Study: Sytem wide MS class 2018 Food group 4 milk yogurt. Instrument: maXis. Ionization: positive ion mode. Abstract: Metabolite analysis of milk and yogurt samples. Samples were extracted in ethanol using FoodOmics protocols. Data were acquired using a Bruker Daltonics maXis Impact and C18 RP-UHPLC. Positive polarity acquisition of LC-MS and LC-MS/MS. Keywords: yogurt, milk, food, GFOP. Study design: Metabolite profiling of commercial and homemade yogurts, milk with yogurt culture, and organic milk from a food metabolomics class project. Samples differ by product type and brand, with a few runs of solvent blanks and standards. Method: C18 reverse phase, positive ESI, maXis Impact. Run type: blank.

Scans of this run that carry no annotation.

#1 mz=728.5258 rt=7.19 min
peak_mz	height
184.0728	100
146.9800	15
728.5276	9
524.4873	6
185.0752	5
668.4961	5

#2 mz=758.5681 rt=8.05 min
peak_mz	height
184.0731	100
577.5156	17
146.9823	10
185.0771	10
575.5039	8
755.5380	7
758.5589	7
184.0391	4
756.5489	3
696.4645	3
125.0035	3

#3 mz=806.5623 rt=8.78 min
peak_mz	height
184.0735	100
207.9968	54
806.5689	19
146.9822	15
603.5364	11
623.4987	9
626.5903	6
747.4877	6
625.5292	6
748.4974	5
125.0034	5
185.0767	5
750.5853	5
551.5065	5
604.5333	4
624.5037	4

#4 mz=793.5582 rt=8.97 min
peak_mz	height
605.5417	100
604.5391	68
184.0732	37
606.5441	21
603.5369	18
146.9825	11
185.0770	8
350.2620	7
341.3052	6
607.5511	6
81.0707	6
342.3073	5
351.2707	5
623.5018	4

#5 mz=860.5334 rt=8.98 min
peak_mz	height
603.5365	100
604.5410	26
283.0204	18
146.9809	4
265.2592	4
605.5482	4
577.5068	4
806.5731	4
339.2924	3
207.9968	3
109.0991	3
341.3040	3
123.1162	2
267.2712	2
747.4832	2
97.1017	2
746.5021	2

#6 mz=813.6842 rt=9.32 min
peak_mz	height
207.9987	100
184.0723	99
603.5367	25
810.5300	22
629.5571	16
627.5401	12
811.5308	12
604.5353	11
185.0755	9
630.5558	8
120.9675	8
208.9994	6
625.5164	6
723.4890	6
751.5858	6
551.4965	4
146.9828	4
754.5383	4
626.5163	4

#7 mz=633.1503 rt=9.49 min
peak_mz	height
633.1503	100
357.0693	5
358.0676	3
356.0709	3
287.0086	2
355.0685	2
301.0566	2
360.0297	2
223.0608	1
299.0631	1
361.0327	1
225.0471	1
227.0396	1

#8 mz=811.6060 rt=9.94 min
peak_mz	height
184.0734	100
207.9978	52
629.5521	37
630.5562	9
603.5342	9
185.0758	8
120.9648	7
625.5182	6
146.9837	6
626.5814	5
604.5369	5
723.4954	4
86.0984	3
376.2826	3
627.5334	3
750.5705	3
209.0017	3
125.0011	3
743.5446	2
811.6026	2
631.5598	2
809.6437	2
163.1494	2
186.0789	2

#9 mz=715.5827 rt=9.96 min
peak_mz	height
184.0734	100
715.5831	22
577.5211	10
185.0792	5
575.4977	4
339.2928	3
599.5046	3
124.9989	3
578.5207	2
411.3400	2
576.5135	2

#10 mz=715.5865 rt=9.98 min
peak_mz	height
184.0733	100
715.5848	26
578.5172	4
577.5098	4
124.9993	3
599.4962	3
575.5065	2
712.1651	2
86.0988	2
437.3601	2
339.2951	2
713.1702	2

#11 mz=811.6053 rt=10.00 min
peak_mz	height
184.0735	100
207.9979	42
629.5516	36
603.5322	13
630.5543	8
185.0754	7
811.5966	5
625.5109	5
146.9806	4
604.5425	3
86.0969	3
626.5126	3
376.2852	3
626.5876	3
750.5791	3
209.0039	2
125.0016	2
809.6424	2
121.1026	2
627.5818	2
627.5285	2
751.5786	2

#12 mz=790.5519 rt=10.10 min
peak_mz	height
603.5356	100
184.0731	57
604.5392	40
605.5415	8
185.0775	4
341.3049	4
265.2523	4
337.2723	4
263.2381	4
267.2667	4
350.2696	3
109.1002	3
155.0101	3
352.2855	2
95.0864	2
135.1184	2
339.2953	2
123.1152	2

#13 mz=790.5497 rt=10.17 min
peak_mz	height
603.5348	100
184.0730	56
604.5381	45
605.5432	10
185.0772	6
350.2701	5
341.3053	4
263.2365	4
267.2686	4
606.5503	3
95.0859	3
81.0699	3
265.2551	3
337.2733	3
352.2831	3
125.0014	3

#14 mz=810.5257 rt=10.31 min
peak_mz	height
184.0734	100
207.9978	67
629.5516	39
810.5228	16
807.5748	14
630.5561	14
146.9814	13
603.5272	10
625.5131	9
185.0733	9
624.5046	8
623.5018	7
751.5850	7
748.4982	6
806.5702	6
120.9661	5
341.3047	5
604.5312	5
602.5438	5
601.5114	5
626.5882	4
808.5677	4
626.5261	4
749.5031	4

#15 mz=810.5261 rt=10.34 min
peak_mz	height
184.0736	100
207.9970	72
629.5547	39
603.5366	23
624.5017	14
146.9802	14
807.5739	14
810.5212	12
750.5767	11
630.5555	9
747.4973	9
604.5405	8
626.5872	8
120.9683	7
806.5759	7
748.4922	7
623.5070	6
625.5085	5
185.0748	4
267.2698	4
605.5388	4
341.3146	4

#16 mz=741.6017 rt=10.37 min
peak_mz	height
184.0729	100
603.5330	42
741.5996	23
146.9815	13
604.5417	12
601.5162	9
559.4711	7
265.2505	5
537.4934	5
602.5275	5
605.5397	5
86.0971	5
124.9999	4

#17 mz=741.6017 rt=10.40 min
peak_mz	height
184.0735	100
603.5371	32
741.6002	21
146.9830	14
604.5433	12
559.4706	6
537.4857	5
683.4583	5
164.0117	4
560.4772	3
95.0876	3

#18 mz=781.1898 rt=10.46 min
peak_mz	height
781.1890	100
184.0734	79
185.0789	5
356.0680	3
299.0627	3
357.0662	2
125.0007	2
721.4849	2
146.9817	2
285.0140	2
223.0622	2
86.0970	2
373.0978	2
355.0659	2
361.0285	2
371.1036	2
358.0702	2

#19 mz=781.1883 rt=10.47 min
peak_mz	height
781.1870	100
184.0733	60
357.0682	4
285.0097	3
223.0624	3
355.0726	3
124.9984	2
86.0961	2
299.0622	2
185.0766	2
146.9822	2
301.0561	2
597.4879	2
300.0624	2
721.4759	2
359.0297	2
224.0628	1
715.5814	1
360.0304	1
358.0724	1
592.5380	1
372.1024	1
373.0984	1

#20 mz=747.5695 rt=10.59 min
peak_mz	height
184.0734	100
603.5347	15
604.5342	7
185.0753	7
747.5755	4
689.5678	3
124.9962	3
690.5768	2

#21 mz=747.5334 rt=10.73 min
peak_mz	height
184.0735	100
689.5729	28
690.5733	12
603.5317	11
604.5424	9
185.0766	7
80.9494	6

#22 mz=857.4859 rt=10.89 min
peak_mz	height
855.2067	100
689.5701	78
690.5740	40
691.5759	12
715.5808	7
383.3196	7
716.5782	5
405.2886	5
601.5093	5

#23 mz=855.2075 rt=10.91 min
peak_mz	height
855.2062	100
689.5726	20
355.0686	7
356.0657	5
690.5693	4
359.0288	3
299.0645	3
287.0076	2
691.5668	2
716.5893	2
225.0417	2
715.5892	2
357.0702	2
301.0546	2
373.1087	2
431.0886	2
300.0579	1
383.3192	1
297.0856	1
341.0228	1
223.0625	1
361.0265	1
371.1010	1
372.1012	1

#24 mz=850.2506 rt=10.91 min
peak_mz	height
355.0699	100
356.0719	38
359.0304	35
299.0607	34
371.0986	29
285.0099	23
429.0887	23
223.0659	22
357.0688	20
430.0965	19
372.1014	16
715.5814	12
341.0172	12
225.0395	11
281.0547	10
373.0807	10
149.0484	9
297.0848	8
374.1003	8
431.0878	7

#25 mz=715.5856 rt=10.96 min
peak_mz	height
715.5853	100
411.3477	9
409.3313	8
605.5518	7
184.0732	6
606.5515	6
410.3416	5
339.2917	5
431.3112	5
627.5327	4
433.3314	4

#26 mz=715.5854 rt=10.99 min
peak_mz	height
715.5859	100
605.5488	9
409.3353	8
431.3149	8
184.0743	7
433.3283	6
411.3474	5
627.5389	5
606.5605	3
432.3232	3
295.8969	3

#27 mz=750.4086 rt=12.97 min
peak_mz	height
709.3814	100
711.3793	63
710.3878	46
712.3854	20
317.8780	10
135.0026	8
368.9528	7
215.9975	7
295.8963	6
713.3814	5

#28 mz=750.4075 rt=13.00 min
peak_mz	height
709.3792	100
710.3834	59
711.3821	51
712.3817	18
195.9693	6
317.8748	5
295.9016	5
237.9806	5
135.0017	4
173.9895	4
695.3614	4
152.9615	4
693.3446	4
